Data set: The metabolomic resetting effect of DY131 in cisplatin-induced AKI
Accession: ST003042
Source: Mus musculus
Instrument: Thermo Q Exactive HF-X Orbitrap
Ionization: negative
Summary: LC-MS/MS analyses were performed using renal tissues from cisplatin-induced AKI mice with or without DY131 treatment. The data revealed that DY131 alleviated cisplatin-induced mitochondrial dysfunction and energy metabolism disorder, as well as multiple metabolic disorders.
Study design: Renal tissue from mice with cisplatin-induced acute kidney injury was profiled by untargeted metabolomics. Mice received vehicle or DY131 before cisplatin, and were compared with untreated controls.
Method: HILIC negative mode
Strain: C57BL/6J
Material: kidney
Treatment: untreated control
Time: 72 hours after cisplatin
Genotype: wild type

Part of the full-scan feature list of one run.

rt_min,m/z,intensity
7.58,159.065,2.8e4
7.60,430.038,8.4e4
7.61,760.068,1.5e5
7.61,359.050,1.2e5
7.61,296.914,6.3e4
7.61,402.986,3.4e4
7.63,310.993,2.2e5
7.63,278.967,1.8e5
7.63,254.958,1.2e5
7.63,338.934,8.2e4
7.63,370.960,6.9e4
7.63,308.978,3.7e4
7.63,382.550,3.6e4
7.63,419.541,3.3e4
7.63,218.946,3.0e4
7.64,333.058,1.8e5
7.64,297.996,2.3e4
7.66,326.978,1.4e5
7.66,211.001,5.9e4
7.66,238.905,4.6e4
7.66,336.023,3.0e4
7.66,282.251,2.2e4
7.68,214.011,6.6e4
7.68,125.034,2.9e4
7.69,194.021,1.5e5
7.69,495.042,7.5e4
7.69,463.017,6.3e4
7.69,383.012,5.2e4
7.69,246.985,2.6e4
7.69,250.012,1.9e4
7.71,317.109,1.1e5
7.71,213.027,1.0e5
7.71,273.001,1.0e5
7.71,157.122,6.8e4
7.71,114.018,5.4e4
7.71,266.088,5.2e4
7.71,196.001,4.8e4
7.71,242.006,4.5e4
7.71,334.957,4.2e4
7.71,413.023,3.1e4
7.71,311.856,2.8e4
7.71,234.871,1.8e4
7.71,163.024,1.7e4
7.72,446.070,1.3e5
7.72,226.012,1.2e5
7.72,312.855,6.2e4
7.72,274.056,6.0e4
7.72,464.079,4.9e4
7.72,195.050,3.7e4
7.72,531.064,1.9e4
7.72,441.022,1.8e4
7.74,487.099,1.2e5
7.74,547.119,9.3e4
7.74,520.118,5.5e4
7.74,360.082,3.6e4
7.74,603.073,2.9e4
7.74,376.979,2.6e4
7.75,129.055,5.8e4
7.75,621.084,5.7e4
7.75,225.027,3.6e4
7.75,310.854,3.3e4
7.75,306.856,3.1e4
7.75,314.857,2.0e4
7.75,253.217,2.0e4
7.77,244.022,7.9e4
7.77,398.015,7.2e4
7.77,271.105,4.1e4
7.77,308.854,2.3e4
7.78,330.996,3.7e4
7.78,270.001,3.5e4
7.78,454.065,3.3e4
7.78,181.985,2.3e4
7.78,695.086,2.3e4
7.78,177.039,1.8e4
7.80,378.079,4.8e4
7.80,369.021,3.4e4
7.80,659.058,3.1e4
7.80,258.038,2.6e4
7.80,210.016,1.8e4
7.80,108.044,1.5e4
7.81,378.994,1.5e5
7.81,243.027,7.3e4
7.81,154.061,6.8e4
7.81,184.985,5.6e4
7.81,241.022,4.9e4
7.81,320.029,2.3e4
7.81,415.989,1.7e4
7.81,218.006,1.7e4
7.83,288.949,1.1e5
7.83,199.001,8.7e4
7.83,268.013,8.5e4
7.83,210.991,8.3e4
7.83,497.023,7.0e4
7.83,189.039,5.5e4
7.83,309.856,3.9e4
7.83,455.046,3.1e4
7.83,100.003,2.8e4
7.83,209.029,2.4e4
7.83,240.870,2.3e4
7.83,237.870,1.6e4
